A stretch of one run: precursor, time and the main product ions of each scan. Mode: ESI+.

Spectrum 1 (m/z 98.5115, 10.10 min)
87.004:95 88.005:7 88.024:4 96.009:100 97.009:13

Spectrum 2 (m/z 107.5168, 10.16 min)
77.002:10 86.003:27 87.003:21 95.011:100 95.035:10 96.010:20 97.026:10 97.981:9 98.985:10 99.975:9

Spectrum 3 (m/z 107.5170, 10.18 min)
75.022:14 85.088:8 86.006:88 87.002:22 88.932:7 95.012:100 96.009:10 98.014:17 104.015:20 105.015:14

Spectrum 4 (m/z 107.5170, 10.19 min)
76.998:7 86.006:100 86.061:6 86.082:12 87.003:54 95.010:46 96.008:65 98.994:12 104.017:12

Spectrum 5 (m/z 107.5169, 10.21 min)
76.999:8 86.007:100 87.005:48 89.966:7 95.013:75 96.011:39 97.027:9 104.019:13 105.015:10 106.016:8

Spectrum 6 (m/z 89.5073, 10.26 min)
77.998:5 87.004:100

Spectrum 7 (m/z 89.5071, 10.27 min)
77.999:5 86.006:4 87.004:100

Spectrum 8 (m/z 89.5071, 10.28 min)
86.007:5 87.004:100

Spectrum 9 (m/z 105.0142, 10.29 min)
79.053:88 87.004:49 90.018:34 103.053:100

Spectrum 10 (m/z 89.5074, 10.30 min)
77.999:4 86.007:4 87.004:100

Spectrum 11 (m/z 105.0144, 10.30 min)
79.053:67 86.006:49 88.931:46 96.013:67 103.021:64 103.055:100

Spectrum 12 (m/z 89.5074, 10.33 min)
87.004:100

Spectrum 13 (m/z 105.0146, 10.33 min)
74.933:35 76.950:21 76.979:26 77.033:34 79.055:68 88.932:16 94.012:26 97.013:31 100.945:14 103.058:100

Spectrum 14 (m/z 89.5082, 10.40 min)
77.999:4 86.006:6 87.004:100

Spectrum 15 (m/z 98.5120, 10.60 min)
86.005:4 87.004:75 90.947:7 95.013:5 96.009:100

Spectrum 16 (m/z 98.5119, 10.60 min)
77.997:10 87.004:75 90.947:5 96.009:100 97.007:7

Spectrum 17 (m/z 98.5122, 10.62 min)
78.001:7 87.004:58 88.023:5 90.947:11 96.009:100 97.011:7

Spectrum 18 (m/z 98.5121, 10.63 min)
87.004:89 96.009:100

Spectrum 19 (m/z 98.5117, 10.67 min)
86.003:8 87.004:100 90.937:10 93.013:6 96.008:68 96.069:5

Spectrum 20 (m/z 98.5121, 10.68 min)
77.999:7 86.007:6 86.955:6 87.005:79 90.947:9 96.010:100

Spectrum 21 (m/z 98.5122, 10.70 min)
78.000:6 87.005:100 90.949:11 96.010:75 96.074:8 97.006:8

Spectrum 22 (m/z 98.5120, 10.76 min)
77.999:9 87.004:71 89.968:8 96.008:100

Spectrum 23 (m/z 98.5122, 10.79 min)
86.005:7 87.005:100 88.023:7 90.947:8 96.009:86

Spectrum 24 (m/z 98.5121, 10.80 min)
86.006:15 87.003:100 87.120:6 89.913:4 90.945:11 93.053:9 95.983:5 96.011:92

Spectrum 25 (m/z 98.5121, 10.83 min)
77.988:8 81.935:8 86.008:10 86.908:10 86.946:8 87.004:100 88.005:6 90.946:8 96.010:89 97.008:22

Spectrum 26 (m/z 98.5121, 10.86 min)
86.980:6 87.004:86 96.010:100

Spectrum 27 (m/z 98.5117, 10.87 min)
77.994:10 86.007:8 86.983:8 87.004:100 95.013:8 96.008:73

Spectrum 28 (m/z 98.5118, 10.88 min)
86.006:6 87.004:100 94.012:10 95.012:8 96.009:91 97.009:7

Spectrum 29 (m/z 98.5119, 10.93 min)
77.985:11 87.003:100 90.949:6 91.948:7 96.009:73 97.010:6

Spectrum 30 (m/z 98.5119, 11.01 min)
77.997:15 87.004:80 90.937:14 95.011:11 96.010:100

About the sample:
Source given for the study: Escherichia coli
MS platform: maXis 4G
Material: culture supernatant
Medium: tryptic soy broth
Extract: solid-phase extraction, methanol eluate
Dataset: AMG Bloom Attack
Keywords: bacteria, cultures, bloom
